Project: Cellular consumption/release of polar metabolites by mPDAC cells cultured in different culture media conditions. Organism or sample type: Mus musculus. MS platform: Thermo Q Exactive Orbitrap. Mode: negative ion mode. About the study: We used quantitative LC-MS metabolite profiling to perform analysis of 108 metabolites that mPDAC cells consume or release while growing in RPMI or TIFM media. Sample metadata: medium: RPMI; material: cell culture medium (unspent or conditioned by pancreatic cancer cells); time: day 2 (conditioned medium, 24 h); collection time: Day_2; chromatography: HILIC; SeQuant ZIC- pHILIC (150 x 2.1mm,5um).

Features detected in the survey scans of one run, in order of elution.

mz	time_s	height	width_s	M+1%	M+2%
97.960	763	3.8e4	8	-	-
334.990	763	2.7e4	6	-	-
274.920	763	2.1e4	10	-	-
196.925	764	1.8e5	6	-	-
85.030	764	7.4e4	8	-	-
216.921	764	4.4e4	12	-	-
195.929	764	3.4e4	6	-	-
238.903	764	3.3e4	17	-	-
115.921	764	2.5e4	17	-	-
163.989	764	2.2e4	18	-	-
528.929	764	2.0e4	6	-	-
192.244	764	2.0e4	64	-	-
190.981	764	1.9e4	8	-	-
216.911	765	2.2e5	8	-	-
288.989	765	1.9e5	6	-	-
138.972	765	1.8e5	13	-	-
90.019	765	8.2e4	10	-	-
456.972	765	7.3e4	8	-	-
272.073	765	5.4e4	29	-	-
449.955	765	4.7e4	7	-	-
260.875	765	4.5e4	10	-	-
302.016	765	4.4e4	11	-	-
238.893	765	4.2e4	10	-	-
254.906	765	4.1e4	6	-	-
196.933	765	3.8e4	5	-	-
218.907	765	3.2e4	6	-	-
523.380	765	2.9e4	75	-	-
336.861	765	2.8e4	6	-	-
178.027	765	2.8e4	12	-	-
190.999	765	2.8e4	6	-	-
79.958	765	2.3e4	7	-	-
85.180	765	2.1e4	12	-	-
464.068	765	2.0e4	7	-	-
168.752	765	1.9e4	101	-	-
300.020	766	1.7e5	10	-	-
377.998	766	1.6e5	8	-	-
134.037	766	1.3e5	13	-	-
450.952	766	1.2e5	10	18	-
118.943	766	1.2e5	13	-	-
197.011	766	3.0e4	10	-	-
